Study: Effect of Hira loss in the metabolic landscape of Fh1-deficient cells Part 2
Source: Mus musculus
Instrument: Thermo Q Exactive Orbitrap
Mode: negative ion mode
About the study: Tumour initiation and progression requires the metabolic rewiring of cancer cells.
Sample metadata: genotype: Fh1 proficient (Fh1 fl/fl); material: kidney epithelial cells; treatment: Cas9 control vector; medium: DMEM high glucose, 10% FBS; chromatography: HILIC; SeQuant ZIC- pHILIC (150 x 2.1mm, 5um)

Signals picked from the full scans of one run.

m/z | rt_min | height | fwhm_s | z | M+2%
94.993 | 20.37 | 1.2e6 | 143 | - | -
101.061 | 20.43 | 6.6e6 | 19 | 1 | -
169.098 | 20.71 | 1.7e6 | 46 | - | -
93.035 | 21.03 | 1.6e6 | 45 | - | -
101.061 | 21.15 | 7.0e6 | 37 | 1 | -
91.022 | 21.15 | 2.6e6 | 8 | - | -
93.035 | 21.28 | 1.7e6 | 24 | - | -
166.054 | 21.43 | 2.5e6 | 182 | - | -
91.022 | 21.45 | 2.5e6 | 11 | - | -
101.061 | 21.47 | 6.8e6 | 10 | - | -
166.054 | 21.56 | 2.6e6 | 11 | - | -
91.022 | 21.66 | 2.6e6 | 18 | - | -
101.061 | 21.81 | 7.0e6 | 23 | - | -
166.054 | 21.81 | 2.6e6 | 13 | - | -
91.022 | 21.90 | 2.6e6 | 10 | - | -
101.061 | 21.96 | 6.9e6 | 4 | 1 | -
93.035 | 21.96 | 1.7e6 | 37 | - | -
87.045 | 22.03 | 1.2e6 | 37 | - | -
166.054 | 22.11 | 2.7e6 | 13 | - | -
91.022 | 22.17 | 2.6e6 | 28 | - | -
93.035 | 22.20 | 1.8e6 | 12 | - | -
101.061 | 22.22 | 7.3e6 | 27 | 1 | -
87.045 | 22.26 | 1.2e6 | 20 | - | -
166.054 | 22.30 | 2.8e6 | 12 | - | -
166.054 | 22.45 | 2.9e6 | 9 | - | -
101.061 | 22.54 | 7.3e6 | 20 | - | -
91.022 | 22.54 | 2.6e6 | 8 | - | -
87.045 | 22.54 | 1.3e6 | 8 | - | -
166.054 | 22.73 | 3.0e6 | 13 | - | -
91.022 | 22.75 | 2.6e6 | 5 | - | -
87.045 | 22.75 | 1.3e6 | 10 | - | -
166.054 | 22.83 | 3.0e6 | 5 | - | -
87.045 | 22.86 | 1.3e6 | 24 | - | -
121.030 | 22.86 | 1.0e6 | 40 | - | -
166.054 | 22.96 | 3.1e6 | 9 | - | -
91.022 | 23.05 | 2.7e6 | 20 | - | -
128.035 | 23.09 | 9.7e5 | 107 | - | -
166.054 | 23.17 | 3.2e6 | 12 | - | -
166.054 | 23.32 | 3.1e6 | 9 | - | -
91.022 | 23.39 | 2.8e6 | 35 | - | -
87.045 | 23.39 | 1.3e6 | 14 | - | -
121.030 | 23.52 | 9.6e5 | 37 | - | -
166.054 | 23.81 | 3.3e6 | 32 | - | -
143.108 | 23.85 | 2.3e6 | 180 | - | -
93.035 | 23.85 | 1.8e6 | 106 | - | -
91.022 | 23.88 | 2.7e6 | 15 | - | -
87.045 | 23.88 | 1.3e6 | 18 | - | -
166.054 | 23.94 | 3.3e6 | 8 | - | -
101.061 | 24.03 | 7.6e6 | 14 | - | -
87.045 | 24.26 | 1.3e6 | 25 | - | -
166.054 | 24.28 | 3.5e6 | 20 | - | -
91.022 | 24.30 | 2.8e6 | 22 | - | -
166.054 | 24.49 | 3.6e6 | 17 | - | -
121.030 | 24.54 | 1.0e6 | 52 | - | -
91.022 | 24.58 | 2.7e6 | 13 | - | -
87.045 | 24.62 | 1.4e6 | 19 | - | -
87.045 | 24.73 | 1.3e6 | 5 | - | -
101.061 | 24.92 | 7.5e6 | 5 | - | -
166.054 | 24.96 | 3.7e6 | 22 | - | -
87.045 | 24.96 | 1.4e6 | 14 | - | -
